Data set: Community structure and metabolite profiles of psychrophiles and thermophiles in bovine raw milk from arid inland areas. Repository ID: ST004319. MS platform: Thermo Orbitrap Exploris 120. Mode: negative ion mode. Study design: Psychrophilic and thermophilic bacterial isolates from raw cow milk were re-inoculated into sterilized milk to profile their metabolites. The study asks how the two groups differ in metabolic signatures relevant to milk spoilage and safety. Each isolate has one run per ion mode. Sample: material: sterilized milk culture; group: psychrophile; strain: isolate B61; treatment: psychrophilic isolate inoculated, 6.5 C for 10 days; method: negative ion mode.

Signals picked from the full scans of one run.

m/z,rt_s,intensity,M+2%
435.9336,357,8.0e4,-
803.0599,357,6.2e4,-
693.1052,357,5.7e4,-
539.1280,357,3.2e4,-
651.0894,357,3.0e4,-
561.0245,357,3.0e4,-
348.2760,357,2.7e4,-
437.1474,357,2.5e4,-
375.2580,357,2.4e4,-
157.9190,357,2.1e4,-
615.0109,357,1.9e4,-
434.9349,357,7.7e4,-
433.9368,357,5.3e4,-
583.4335,357,3.8e4,-
510.1026,357,3.6e4,-
528.1829,357,3.4e4,-
673.3961,357,2.8e4,-
697.4819,357,2.8e4,-
685.3662,358,4.6e4,-
623.2578,358,3.4e4,-
183.0050,358,3.0e4,-
663.5695,358,2.3e4,-
131.0352,358,2.1e4,-
799.3117,358,1.3e5,-
449.1742,358,5.7e4,-
171.1029,358,3.9e4,-
695.4674,358,3.7e4,-
399.2758,358,3.2e4,-
411.2427,358,3.2e4,-
679.5641,358,2.1e4,-
817.3227,358,9.5e4,-
463.0963,358,5.4e4,-
551.1285,358,5.4e4,-
861.6980,358,2.6e4,-
327.2547,358,2.4e4,-
408.2187,358,2.3e4,-
868.6458,359,3.8e4,-
395.1643,359,2.6e4,-
463.3105,359,2.6e4,-
347.0110,359,1.4e5,-
442.1042,359,6.7e4,-
642.2698,359,3.3e4,-
661.1467,359,3.3e4,-
856.6623,359,3.0e4,-
181.0721,359,2.7e4,-
700.4966,359,2.5e4,-
477.3440,359,5.6e4,-
861.5478,359,3.1e4,-
861.6418,359,2.0e4,-
656.1125,360,7.7e4,-
629.0935,360,4.1e4,-
341.2700,360,3.9e4,-
288.0444,360,3.0e4,-
561.2243,360,2.7e4,-
866.5408,360,2.7e4,-
711.0526,360,2.4e4,-
257.2125,360,4.3e4,-
231.1394,360,3.7e4,-
377.0858,360,3.4e4,-
456.0288,360,2.9e4,-
473.0387,360,2.7e4,-
309.1717,360,2.4e4,-
455.2714,360,2.1e4,-
391.0831,360,7.1e4,-
739.0476,360,4.7e4,-
481.2223,360,4.2e4,-
674.5157,360,4.1e4,-
527.0921,360,3.5e4,-
473.2430,360,3.4e4,-
516.1256,360,3.2e4,-
493.3392,360,2.5e4,-
543.1053,360,1.0e5,-
213.8801,360,4.9e4,-
280.2368,360,3.0e4,-
121.9999,360,3.0e4,-
450.2637,360,2.9e4,-
137.9869,360,2.4e4,-
504.1012,360,2.3e4,-
764.5816,360,2.2e4,-
313.2389,361,9.1e4,-
319.2285,361,8.9e4,-
757.1181,361,4.9e4,-
849.3637,361,3.1e4,-
235.1707,361,2.8e4,-
441.1926,361,2.7e4,-
360.1933,361,7.9e4,-
867.0728,361,5.7e4,-
753.5338,361,4.0e4,-
389.0771,361,3.9e4,-
401.1722,361,3.7e4,-
681.5095,361,3.3e4,-
426.2009,361,3.1e4,-
727.0679,361,2.8e4,-
779.5640,361,2.8e4,-
440.4199,361,2.1e4,-
132.9004,361,1.0e5,-
579.3320,361,6.2e4,-
452.0728,361,5.0e4,-
635.1524,361,4.5e4,-
816.5731,361,2.7e4,-
453.1134,362,1.4e5,-
784.1374,362,8.2e4,-
396.2215,362,5.6e4,-
593.4713,362,3.4e4,-
156.9781,362,3.4e4,-
446.3495,362,3.0e4,-
353.2158,362,2.8e4,-
173.0506,362,2.7e4,-
401.1483,362,2.5e4,-
146.9938,362,2.5e4,-
603.1412,362,5.1e4,-
725.0701,362,4.1e4,-
355.2242,362,3.1e4,-
689.0875,362,2.5e4,-
576.1866,362,8.3e4,-
555.1483,362,7.2e4,-
633.3623,362,4.1e4,-
271.1204,362,3.1e4,-
667.1010,362,3.0e4,-
433.1930,362,2.9e4,-
112.0519,362,2.5e4,-
467.1256,362,1.2e5,-
606.3441,362,7.1e4,-
255.1969,362,4.2e4,-
256.0728,362,3.4e4,-
905.5418,362,3.2e4,-
528.0886,362,3.2e4,-
858.4324,362,2.8e4,-
620.2779,362,2.7e4,-
605.2967,362,2.4e4,-
623.2572,362,2.3e4,-
356.1571,363,8.2e4,-
521.3704,363,4.8e4,-
483.2793,363,4.1e4,-
729.5463,363,3.3e4,-
208.0981,363,2.9e4,-
140.9864,363,3.9e4,-
391.8195,363,3.8e4,-
263.1656,363,3.2e4,-
657.1211,363,3.0e4,-
448.2214,363,2.8e4,-
646.1550,363,2.8e4,-
127.0151,363,2.6e4,-
437.1472,363,2.5e4,-
451.1341,363,2.1e4,-
575.1850,363,2.0e5,-
615.1429,363,1.1e5,-
679.3685,363,6.1e4,-
500.2785,363,3.9e4,-
848.5960,363,2.4e4,-
154.9475,363,2.1e4,-
346.2600,364,4.5e4,-
693.1045,364,4.2e4,-
938.3901,364,4.2e4,-
257.0698,364,3.0e4,-
679.5641,364,2.5e4,-
935.3887,364,2.0e5,45
297.0477,364,1.5e5,-
592.4677,364,1.4e5,-
534.1163,364,1.0e5,-
720.1248,364,8.6e4,-
953.3984,364,5.9e4,-
717.5274,364,4.5e4,-
387.1148,364,3.2e4,-
573.2088,364,1.9e5,-
565.3965,364,3.9e4,-
146.9937,364,3.1e4,-
674.3980,364,2.6e4,-
404.1301,364,2.5e4,-
343.2493,364,2.2e4,-
704.1380,364,6.8e4,-
848.1501,364,5.0e4,-
931.0845,364,4.6e4,-
831.1597,365,2.0e5,-
182.9889,365,3.9e4,-
663.5700,365,3.5e4,-
218.9638,365,2.7e4,-
173.0506,365,2.6e4,-
512.0747,365,1.6e5,-
267.1970,365,9.2e4,-
634.1465,365,7.5e4,-
481.1572,365,5.6e4,-
609.4248,365,3.9e4,-
183.0050,365,3.6e4,-
516.1256,365,3.6e4,-
857.6213,365,2.9e4,-
405.2183,365,2.7e4,-
607.1284,365,3.9e4,-
256.0727,365,3.8e4,-
440.4193,365,3.4e4,-
857.7300,365,2.6e4,-
356.3254,365,2.6e4,-
449.2199,365,2.4e4,-
818.6315,365,2.4e4,-
295.2283,366,1.8e5,-
783.3710,366,1.6e5,38
353.2158,366,1.2e5,-
718.4158,366,8.8e4,-
843.3370,366,5.8e4,-
847.5840,366,3.2e4,-
408.2185,366,3.2e4,-
856.6613,366,2.8e4,-
691.3969,366,1.6e5,27
469.1080,366,1.4e5,-
701.4230,366,6.0e4,-
523.3312,366,4.0e4,-
121.9999,366,3.9e4,-
315.2547,366,3.7e4,-
773.3551,366,3.7e4,-
803.0595,366,3.5e4,-
541.0754,366,3.2e4,-
791.3222,366,2.9e4,-
655.4202,366,1.3e5,-
519.1325,366,5.2e4,-
794.5486,366,3.5e4,-
399.2756,366,2.8e4,-
895.1723,367,1.3e5,-
776.5513,367,4.8e4,-
482.0473,367,3.4e4,-
127.0152,367,2.8e4,-
744.5554,367,2.7e4,-
514.0714,367,1.1e5,-
513.0757,367,6.5e4,-
667.1539,367,6.4e4,-
679.1537,367,6.1e4,-
767.5576,367,4.2e4,-
875.6718,367,3.3e4,-
155.9942,367,3.2e4,-
784.1375,367,7.7e4,-
355.1952,367,1.3e5,-
723.3506,367,5.1e4,-
161.9359,367,5.1e4,-
896.1753,367,4.4e4,-
912.1614,367,3.5e4,-
753.3715,367,3.4e4,-
605.0455,367,3.3e4,-
605.2967,367,3.2e4,-
527.0926,367,3.2e4,-
510.1027,368,4.2e4,-
757.1182,368,4.1e4,-
278.2212,368,4.0e4,-
130.9988,368,3.5e4,-
194.9119,368,2.8e4,-
955.1880,368,2.6e4,-
867.0720,368,4.1e4,-
632.1715,368,4.1e4,-
325.1848,368,3.5e4,-
702.5096,368,3.5e4,-
762.6025,368,3.4e4,-
504.1016,368,3.3e4,-
850.6524,368,2.5e4,-
571.1108,368,2.0e5,37
495.1558,368,1.9e5,-
653.0696,368,1.4e5,-
671.1407,368,4.4e4,-
608.4546,368,4.3e4,-
700.4147,368,4.3e4,-
404.1298,368,3.8e4,-
502.0723,368,3.8e4,-
156.9781,368,3.5e4,-
805.6250,368,2.8e4,-
675.3940,368,2.6e4,-
346.2602,369,1.3e5,-
232.9250,369,5.6e4,-
651.0864,369,3.9e4,-
729.6454,369,3.4e4,-
698.1592,369,1.0e5,-
936.4459,369,5.8e4,-
599.1321,369,9.7e4,-
319.2282,369,8.4e4,-
577.1844,369,4.8e4,-
753.0993,369,4.4e4,-
922.6915,369,3.9e4,-
211.0990,369,3.4e4,-
401.1483,369,3.1e4,-
349.2420,369,2.6e4,-
423.2182,369,6.9e4,-
525.1848,369,3.7e4,-
619.4231,370,5.3e4,-
827.3971,370,5.2e4,-
301.1450,370,4.1e4,-
827.5646,370,3.4e4,-
523.0934,370,5.1e4,-
639.2024,370,4.3e4,-
611.1626,370,4.1e4,-
588.3286,370,3.8e4,-
700.4962,370,3.4e4,-
657.1937,370,3.0e4,-
465.0568,370,2.5e4,-
899.4693,370,1.5e5,-
476.8768,370,1.3e5,-
959.1843,370,1.0e5,-
550.1118,370,9.7e4,-
493.3390,370,5.8e4,-
632.3151,370,3.7e4,-
726.6271,370,3.1e4,-
695.3157,370,2.9e4,-
474.8796,371,1.5e5,-
428.8742,371,1.5e5,-
315.0583,371,1.1e5,-
614.1449,371,9.9e4,-
430.8714,371,9.6e4,-
317.0726,371,6.9e4,-
426.8772,371,6.8e4,-
665.1035,371,6.5e4,-
478.8739,371,6.1e4,-
836.4740,371,5.2e4,-
318.9052,371,5.1e4,-
426.2009,371,4.8e4,-
725.0702,371,4.4e4,-
816.5747,371,3.7e4,-
355.2856,371,3.3e4,-
121.9999,371,3.3e4,-
855.5980,371,3.2e4,-
608.4264,371,2.8e4,-
349.0555,371,1.4e5,42
581.4356,371,1.1e5,-
472.8829,371,8.6e4,-
159.9394,371,7.9e4,-
432.8683,371,7.4e4,-
303.2335,371,5.4e4,-
842.5913,371,5.2e4,-
931.0853,371,4.8e4,-
821.1320,371,4.4e4,-
397.3692,371,4.3e4,-
857.7298,371,3.6e4,-
153.0196,371,3.6e4,-
327.2547,371,3.6e4,-
661.4700,371,3.5e4,-
132.9004,371,1.4e5,-
731.1667,371,8.3e4,-
370.2027,371,7.9e4,-
633.3808,371,7.2e4,-
527.3182,371,5.8e4,-
100.9612,371,5.4e4,-
185.0822,371,3.0e4,-
762.1727,372,9.8e4,-
848.1500,372,5.8e4,-
397.0583,372,4.8e4,-
729.5447,372,3.6e4,-
605.0468,372,3.1e4,-
790.5989,372,3.0e4,-
709.2847,372,6.7e4,-
735.1534,372,5.5e4,-
641.3777,372,4.5e4,-
272.2315,372,4.4e4,-
132.9237,372,4.0e4,-
552.3110,372,3.7e4,-
350.0404,372,3.7e4,-
847.5840,372,3.4e4,-
745.0780,372,1.0e5,-
393.2681,372,6.9e4,-
582.4387,372,4.3e4,-
161.9359,372,4.3e4,-
876.5054,372,3.1e4,-
607.4232,372,6.9e4,-
463.0963,372,5.0e4,-
715.1308,372,4.0e4,-
359.2803,372,3.5e4,-
827.5656,373,4.9e4,-
717.5286,373,4.8e4,-
632.1716,373,3.7e4,-
869.6500,373,3.6e4,-
236.1058,373,2.5e4,-
529.3171,373,4.2e4,-
621.1912,373,3.6e4,-
451.1342,373,2.7e4,-
483.2793,373,6.5e4,-
912.1624,373,6.3e4,-
657.1221,373,4.0e4,-
856.6618,373,3.6e4,-
250.1354,374,1.7e5,-
323.0216,374,1.0e5,-
287.1088,374,7.9e4,-
821.6320,374,6.5e4,-
859.1906,374,5.0e4,-
807.1784,374,4.6e4,-
693.1351,374,4.5e4,-
708.1507,374,3.7e4,-
272.8836,374,3.3e4,-
196.9845,374,3.1e4,-
512.0995,374,3.0e4,-
669.0639,374,9.1e4,-
323.1540,374,7.7e4,-
264.1244,374,6.0e4,-
552.3105,374,5.1e4,-
767.1116,374,4.6e4,-
605.2970,374,3.9e4,-
714.1308,374,3.9e4,-
701.4166,374,3.7e4,-
587.1036,374,1.0e5,-
311.2234,374,6.7e4,-
679.1543,374,5.3e4,-
209.0672,374,4.6e4,-
450.1357,374,1.1e5,-
403.3070,374,6.6e4,-
325.0186,374,5.2e4,-
869.1786,374,5.1e4,-
641.0921,374,4.6e4,-
482.3339,374,4.0e4,-
